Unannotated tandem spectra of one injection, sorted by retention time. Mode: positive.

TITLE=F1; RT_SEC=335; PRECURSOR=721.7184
* 184.072 -> 689,
* 185.074 -> 134,
* 186.077 -> 65,
* 282.312 -> 69,
* 326.344 -> 51,
* 354.371 -> 393,
* 368.353 -> 999,
* 368.423 -> 257,
* 382.401 -> 38
END

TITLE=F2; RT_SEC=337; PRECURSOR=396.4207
* 59.061 -> 14,
* 118.083 -> 17,
* 338.382 -> 285,
* 354.373 -> 24,
* 378.368 -> 12,
* 378.413 -> 97,
* 396.419 -> 999
END

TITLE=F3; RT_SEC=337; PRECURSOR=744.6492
* 149.025 -> 32,
* 354.373 -> 999,
* 391.281 -> 93,
* 744.651 -> 367
END

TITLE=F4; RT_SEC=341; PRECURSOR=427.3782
* 59.062 -> 367,
* 74.099 -> 137,
* 121.097 -> 79,
* 185.116 -> 999,
* 203.120 -> 82,
* 282.329 -> 109,
* 283.319 -> 469,
* 315.259 -> 205,
* 324.315 -> 182,
* 326.344 -> 143,
* 354.366 -> 82,
* 354.387 -> 82,
* 368.381 -> 291,
* 369.404 -> 83,
* 370.375 -> 139,
* 371.373 -> 153,
* 383.162 -> 85,
* 410.418 -> 175
END

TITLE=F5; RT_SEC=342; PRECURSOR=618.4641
* 88.113 -> 157,
* 213.119 -> 6,
* 279.163 -> 7,
* 298.349 -> 24,
* 338.392 -> 8,
* 339.385 -> 12,
* 340.389 -> 19,
* 475.306 -> 14,
* 562.395 -> 140,
* 583.483 -> 15,
* 609.857 -> 16,
* 618.468 -> 999
END

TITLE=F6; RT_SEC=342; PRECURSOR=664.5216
* 184.073 -> 256,
* 298.348 -> 75,
* 299.344 -> 23,
* 496.257 -> 29,
* 549.491 -> 242,
* 551.323 -> 8,
* 608.394 -> 30,
* 608.411 -> 12,
* 629.537 -> 16,
* 629.566 -> 33,
* 664.525 -> 999
END

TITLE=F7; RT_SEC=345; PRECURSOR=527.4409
* 59.062 -> 207,
* 298.345 -> 53,
* 299.348 -> 53,
* 303.111 -> 73,
* 359.178 -> 257,
* 415.235 -> 947,
* 471.303 -> 999,
* 478.430 -> 67,
* 510.448 -> 86,
* 527.444 -> 779
END

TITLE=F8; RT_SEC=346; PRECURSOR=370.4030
* 352.360 -> 999,
* 370.406 -> 648
END

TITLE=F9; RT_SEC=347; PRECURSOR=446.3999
* 58.068 -> 11,
* 280.298 -> 18,
* 282.318 -> 150,
* 296.316 -> 23,
* 324.319 -> 94,
* 428.391 -> 275,
* 429.368 -> 11,
* 429.389 -> 16,
* 446.400 -> 999
END

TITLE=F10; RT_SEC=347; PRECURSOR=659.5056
* 59.061 -> 21,
* 59.067 -> 22,
* 298.343 -> 46,
* 299.347 -> 57,
* 300.353 -> 26,
* 394.371 -> 24,
* 414.297 -> 24,
* 471.392 -> 233,
* 496.426 -> 27,
* 496.451 -> 27,
* 583.456 -> 22,
* 601.460 -> 102,
* 659.509 -> 999
END

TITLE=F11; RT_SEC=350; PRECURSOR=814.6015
* 184.074 -> 93,
* 629.542 -> 92,
* 673.512 -> 134,
* 756.556 -> 999,
* 814.604 -> 209
END

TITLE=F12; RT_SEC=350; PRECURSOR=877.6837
* 184.073 -> 175,
* 703.573 -> 855,
* 762.622 -> 66,
* 819.575 -> 72,
* 860.588 -> 41,
* 860.612 -> 27,
* 877.685 -> 999
END

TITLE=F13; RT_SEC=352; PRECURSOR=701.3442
* 184.073 -> 139,
* 575.504 -> 999,
* 683.554 -> 35
END

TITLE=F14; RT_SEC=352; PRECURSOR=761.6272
* 184.073 -> 225,
* 703.573 -> 999
END

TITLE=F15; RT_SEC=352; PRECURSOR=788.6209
* 265.253 -> 33,
* 339.290 -> 35,
* 352.285 -> 40,
* 603.533 -> 999,
* 647.503 -> 191
END

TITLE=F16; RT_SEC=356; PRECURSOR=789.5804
* 603.534 -> 163,
* 604.537 -> 999,
* 648.506 -> 230
END

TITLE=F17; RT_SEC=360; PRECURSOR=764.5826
* 184.073 -> 38,
* 337.274 -> 129,
* 579.524 -> 47,
* 623.501 -> 999,
* 706.538 -> 230
END

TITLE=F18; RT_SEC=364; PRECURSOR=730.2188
* 184.072 -> 999,
* 185.075 -> 61,
* 589.515 -> 55,
* 712.587 -> 58
END

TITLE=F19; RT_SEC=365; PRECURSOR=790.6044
* 184.073 -> 128,
* 603.539 -> 45,
* 604.537 -> 64,
* 605.541 -> 367,
* 649.515 -> 63,
* 732.553 -> 999
END

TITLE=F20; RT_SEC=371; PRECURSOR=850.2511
* 184.073 -> 27,
* 223.061 -> 30,
* 266.999 -> 40,
* 281.050 -> 67,
* 341.016 -> 61,
* 355.069 -> 294,
* 371.103 -> 225,
* 429.089 -> 103,
* 445.120 -> 152,
* 503.104 -> 32,
* 519.135 -> 33,
* 577.126 -> 23,
* 623.505 -> 60,
* 665.545 -> 198,
* 732.556 -> 20,
* 792.554 -> 61,
* 815.212 -> 119,
* 850.247 -> 999
END

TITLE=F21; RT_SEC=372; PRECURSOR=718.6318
* 125.000 -> 39,
* 184.073 -> 999,
* 185.076 -> 288,
* 700.585 -> 76,
* 716.305 -> 32
END

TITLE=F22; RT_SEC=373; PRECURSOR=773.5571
* 336.289 -> 50,
* 337.296 -> 63,
* 339.290 -> 335,
* 340.292 -> 277,
* 385.273 -> 841,
* 386.276 -> 999,
* 388.262 -> 486,
* 389.263 -> 374,
* 508.277 -> 38,
* 509.290 -> 77,
* 588.547 -> 67,
* 631.509 -> 55,
* 632.512 -> 601,
* 755.525 -> 94,
* 758.572 -> 46
END

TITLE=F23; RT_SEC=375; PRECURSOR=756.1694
* 86.103 -> 54,
* 184.073 -> 999,
* 264.267 -> 525,
* 576.558 -> 423,
* 576.583 -> 282,
* 738.590 -> 240,
* 738.623 -> 622,
* 738.644 -> 160,
* 754.563 -> 161
END

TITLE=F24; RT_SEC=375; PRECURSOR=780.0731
* 146.987 -> 49,
* 184.072 -> 533,
* 575.505 -> 129,
* 594.556 -> 123,
* 597.484 -> 590,
* 624.517 -> 135,
* 721.480 -> 999,
* 721.559 -> 54,
* 722.568 -> 54,
* 730.577 -> 55,
* 758.533 -> 72,
* 758.567 -> 345,
* 758.597 -> 211,
* 759.553 -> 413,
* 759.580 -> 555,
* 759.612 -> 73,
* 760.565 -> 348,
* 760.599 -> 191
END

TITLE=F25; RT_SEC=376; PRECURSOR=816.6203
* 184.073 -> 119,
* 631.553 -> 68,
* 758.568 -> 999,
* 816.616 -> 247
END

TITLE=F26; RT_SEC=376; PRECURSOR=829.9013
* 184.073 -> 999,
* 624.503 -> 38,
* 630.544 -> 103,
* 631.602 -> 31,
* 644.569 -> 91,
* 645.470 -> 94,
* 646.484 -> 110,
* 649.629 -> 102,
* 667.618 -> 32,
* 770.476 -> 333,
* 770.519 -> 40,
* 771.489 -> 187,
* 811.641 -> 88,
* 811.678 -> 94,
* 811.712 -> 38,
* 826.924 -> 62,
* 827.009 -> 35
END

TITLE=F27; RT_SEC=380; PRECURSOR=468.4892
* 59.064 -> 203,
* 133.086 -> 35,
* 283.174 -> 50,
* 410.434 -> 853,
* 468.486 -> 999
END

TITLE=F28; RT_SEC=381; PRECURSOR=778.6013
* 184.072 -> 999,
* 311.236 -> 63,
* 504.367 -> 45,
* 581.490 -> 58,
* 591.545 -> 68,
* 592.532 -> 124,
* 593.544 -> 877,
* 599.499 -> 46,
* 603.542 -> 50,
* 623.496 -> 141,
* 623.520 -> 42,
* 637.511 -> 118,
* 720.556 -> 714
END

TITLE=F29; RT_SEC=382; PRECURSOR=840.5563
* 655.565 -> 999,
* 699.533 -> 528,
* 782.569 -> 84,
* 840.564 -> 848
END

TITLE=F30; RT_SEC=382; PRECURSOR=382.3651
* 282.318 -> 999,
* 312.328 -> 116,
* 322.344 -> 37,
* 340.359 -> 302
END

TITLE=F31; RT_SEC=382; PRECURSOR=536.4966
* 250.259 -> 36,
* 252.268 -> 33,
* 256.267 -> 39,
* 262.252 -> 694,
* 280.263 -> 131,
* 500.489 -> 53,
* 518.490 -> 999,
* 536.497 -> 196
END

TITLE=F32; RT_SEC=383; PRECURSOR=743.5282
* 184.073 -> 596,
* 314.276 -> 64,
* 315.282 -> 31,
* 600.499 -> 151,
* 601.509 -> 203,
* 602.514 -> 999,
* 628.532 -> 118,
* 725.592 -> 36,
* 743.521 -> 490
END

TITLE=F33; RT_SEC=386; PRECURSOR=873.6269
* 184.072 -> 41,
* 269.091 -> 43,
* 605.552 -> 999,
* 676.540 -> 44,
* 688.613 -> 45,
* 731.607 -> 32,
* 784.581 -> 59,
* 786.575 -> 77,
* 813.532 -> 85,
* 814.505 -> 47,
* 873.628 -> 940
END

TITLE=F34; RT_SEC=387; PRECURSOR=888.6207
* 262.253 -> 88,
* 264.268 -> 46,
* 610.593 -> 85,
* 628.603 -> 234,
* 703.629 -> 49,
* 741.459 -> 39,
* 741.483 -> 38,
* 790.662 -> 999,
* 806.564 -> 69,
* 808.666 -> 340,
* 828.518 -> 101,
* 870.586 -> 34,
* 888.612 -> 577
END

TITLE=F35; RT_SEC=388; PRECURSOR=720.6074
* 184.074 -> 397,
* 185.077 -> 82,
* 186.077 -> 34,
* 285.243 -> 412,
* 313.274 -> 477,
* 523.472 -> 999,
* 541.480 -> 296
END

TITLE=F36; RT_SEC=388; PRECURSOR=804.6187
* 184.073 -> 141,
* 605.547 -> 999,
* 621.474 -> 37,
* 745.474 -> 38,
* 746.567 -> 691
END

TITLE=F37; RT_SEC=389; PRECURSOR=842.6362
* 184.073 -> 119,
* 657.571 -> 124,
* 701.547 -> 45,
* 784.584 -> 999
END

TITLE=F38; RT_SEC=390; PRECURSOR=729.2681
* 184.070 -> 820,
* 340.286 -> 142,
* 390.277 -> 101,
* 391.276 -> 203,
* 548.527 -> 540,
* 549.547 -> 721,
* 566.551 -> 784,
* 566.584 -> 61,
* 567.540 -> 999,
* 567.567 -> 610,
* 603.512 -> 189,
* 603.537 -> 567,
* 711.571 -> 274
END

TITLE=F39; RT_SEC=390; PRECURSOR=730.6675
* 184.073 -> 145,
* 285.242 -> 61,
* 340.394 -> 999,
* 533.487 -> 84,
* 550.543 -> 41,
* 551.494 -> 45,
* 568.557 -> 36,
* 730.672 -> 219
END

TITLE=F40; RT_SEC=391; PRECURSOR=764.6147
* 184.073 -> 111,
* 579.532 -> 931,
* 623.499 -> 999,
* 721.483 -> 45,
* 764.610 -> 557
END

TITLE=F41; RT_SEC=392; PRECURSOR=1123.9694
* 735.608 -> 66,
* 757.536 -> 37,
* 784.584 -> 999,
* 1123.965 -> 146
END

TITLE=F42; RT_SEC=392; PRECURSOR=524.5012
* 224.238 -> 39,
* 236.236 -> 381,
* 250.253 -> 312,
* 254.249 -> 72,
* 268.272 -> 55,
* 339.283 -> 121,
* 339.298 -> 57,
* 476.483 -> 52,
* 488.478 -> 94,
* 488.496 -> 63,
* 506.488 -> 999
END

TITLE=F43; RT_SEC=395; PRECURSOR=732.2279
* 184.073 -> 999,
* 185.076 -> 108,
* 591.524 -> 32
END

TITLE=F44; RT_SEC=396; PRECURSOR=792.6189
* 184.073 -> 692,
* 365.307 -> 56,
* 605.550 -> 118,
* 606.549 -> 187,
* 607.557 -> 879,
* 651.534 -> 999,
* 734.569 -> 937
END

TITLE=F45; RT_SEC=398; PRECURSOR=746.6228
* 184.073 -> 967,
* 185.077 -> 121,
* 186.079 -> 49,
* 264.269 -> 68,
* 265.273 -> 54,
* 311.259 -> 381,
* 313.274 -> 651,
* 547.528 -> 66,
* 548.532 -> 164,
* 549.485 -> 999,
* 550.552 -> 37,
* 565.542 -> 66,
* 566.541 -> 165,
* 567.499 -> 307,
* 584.556 -> 39,
* 605.561 -> 58,
* 728.593 -> 739,
* 729.540 -> 38
END

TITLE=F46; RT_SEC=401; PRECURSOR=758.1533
* 184.074 -> 999,
* 185.077 -> 45
END

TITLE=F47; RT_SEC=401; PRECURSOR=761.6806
* 86.098 -> 46,
* 125.000 -> 110,
* 184.073 -> 999,
* 184.857 -> 71,
* 184.963 -> 59,
* 185.075 -> 391,
* 496.339 -> 39,
* 497.342 -> 51,
* 578.522 -> 35,
* 759.160 -> 231
END

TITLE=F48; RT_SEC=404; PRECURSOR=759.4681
* 184.073 -> 999,
* 185.076 -> 167,
* 186.079 -> 43,
* 605.546 -> 94
END

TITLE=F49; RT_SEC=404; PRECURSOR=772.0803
* 184.073 -> 506,
* 262.252 -> 133,
* 263.256 -> 139,
* 313.274 -> 264,
* 337.271 -> 213,
* 573.539 -> 256,
* 575.501 -> 471,
* 590.547 -> 75,
* 591.554 -> 353,
* 593.510 -> 161,
* 723.486 -> 103,
* 724.494 -> 87,
* 729.485 -> 76,
* 753.604 -> 999,
* 754.605 -> 201,
* 760.581 -> 756,
* 761.582 -> 645,
* 772.072 -> 175
END

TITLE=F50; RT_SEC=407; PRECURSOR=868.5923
* 184.073 -> 27,
* 683.593 -> 430,
* 727.564 -> 604,
* 810.594 -> 326,
* 868.588 -> 999
END

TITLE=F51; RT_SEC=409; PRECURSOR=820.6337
* 184.073 -> 749,
* 185.076 -> 32,
* 578.527 -> 38,
* 651.535 -> 671,
* 678.556 -> 32,
* 679.555 -> 159,
* 719.537 -> 52,
* 761.575 -> 89,
* 761.601 -> 49,
* 762.592 -> 999,
* 802.609 -> 30
END

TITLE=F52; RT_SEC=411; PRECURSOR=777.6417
* 184.073 -> 853,
* 361.274 -> 165,
* 362.278 -> 151,
* 387.288 -> 818,
* 388.293 -> 999,
* 389.302 -> 88,
* 390.275 -> 569,
* 391.281 -> 319,
* 416.294 -> 101,
* 417.296 -> 111,
* 510.295 -> 47,
* 511.302 -> 87,
* 592.572 -> 175,
* 636.541 -> 785,
* 759.556 -> 96
END

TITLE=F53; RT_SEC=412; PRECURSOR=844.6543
* 184.072 -> 111,
* 703.562 -> 212,
* 786.598 -> 999
END

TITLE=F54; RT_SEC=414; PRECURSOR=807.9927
* 124.999 -> 58,
* 184.073 -> 819,
* 452.457 -> 44,
* 607.545 -> 51,
* 625.516 -> 235,
* 651.529 -> 999,
* 652.518 -> 53,
* 652.536 -> 280,
* 652.568 -> 53,
* 666.531 -> 108,
* 749.499 -> 257,
* 749.585 -> 963,
* 749.627 -> 401,
* 786.597 -> 449,
* 787.582 -> 117,
* 788.578 -> 175,
* 789.631 -> 117
END

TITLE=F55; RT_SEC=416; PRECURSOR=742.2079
* 184.068 -> 100,
* 264.265 -> 120,
* 278.282 -> 205,
* 287.247 -> 63,
* 328.324 -> 89,
* 562.541 -> 87,
* 562.581 -> 117,
* 562.628 -> 58,
* 580.582 -> 89,
* 601.512 -> 999,
* 601.538 -> 493,
* 603.541 -> 468,
* 627.507 -> 46,
* 627.538 -> 636,
* 683.486 -> 193,
* 683.514 -> 282,
* 724.607 -> 199,
* 724.634 -> 99
END

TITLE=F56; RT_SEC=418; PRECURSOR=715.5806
* 325.272 -> 451,
* 326.276 -> 440,
* 339.289 -> 956,
* 340.292 -> 999,
* 376.260 -> 515,
* 377.264 -> 485,
* 390.276 -> 233,
* 391.279 -> 231,
* 448.275 -> 31,
* 462.298 -> 50,
* 463.300 -> 72,
* 573.516 -> 55,
* 574.526 -> 874,
* 697.529 -> 80
END

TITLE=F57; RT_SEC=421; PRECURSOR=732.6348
* 184.073 -> 267,
* 311.258 -> 129,
* 313.275 -> 87,
* 535.508 -> 348,
* 551.558 -> 51,
* 552.563 -> 151,
* 553.520 -> 276,
* 569.572 -> 81,
* 570.573 -> 248,
* 591.534 -> 999
END

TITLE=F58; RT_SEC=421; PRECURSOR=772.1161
* 184.073 -> 400,
* 185.076 -> 48,
* 592.565 -> 195,
* 603.534 -> 35,
* 610.573 -> 339,
* 627.546 -> 34,
* 628.546 -> 33,
* 629.536 -> 69,
* 629.559 -> 72,
* 630.546 -> 999,
* 631.555 -> 371,
* 746.627 -> 30
END

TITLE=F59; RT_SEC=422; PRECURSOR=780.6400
* 184.074 -> 41,
* 262.254 -> 43,
* 264.269 -> 128,
* 282.273 -> 19,
* 390.295 -> 26,
* 582.567 -> 100,
* 600.573 -> 271,
* 605.534 -> 53,
* 618.564 -> 46,
* 618.600 -> 24,
* 639.545 -> 45,
* 639.567 -> 33,
* 721.578 -> 26,
* 722.590 -> 148,
* 762.625 -> 570,
* 763.626 -> 23,
* 780.643 -> 999
END

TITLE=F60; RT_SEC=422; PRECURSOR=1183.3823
* 289.152 -> 101,
* 831.020 -> 68,
* 887.573 -> 78,
* 937.106 -> 128,
* 937.606 -> 76,
* 993.647 -> 109,
* 994.145 -> 64,
* 1050.189 -> 120,
* 1087.342 -> 112,
* 1087.672 -> 77,
* 1120.362 -> 300,
* 1120.691 -> 368,
* 1123.730 -> 61,
* 1139.365 -> 59,
* 1173.262 -> 68,
* 1173.762 -> 80,
* 1177.704 -> 107,
* 1183.375 -> 999
END

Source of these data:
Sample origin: Mus musculus
Strain: C57BL/6
Treatment: high-fat diet plus streptozotocin
Time: 16 weeks of age
Material: dorsal root ganglia
Title: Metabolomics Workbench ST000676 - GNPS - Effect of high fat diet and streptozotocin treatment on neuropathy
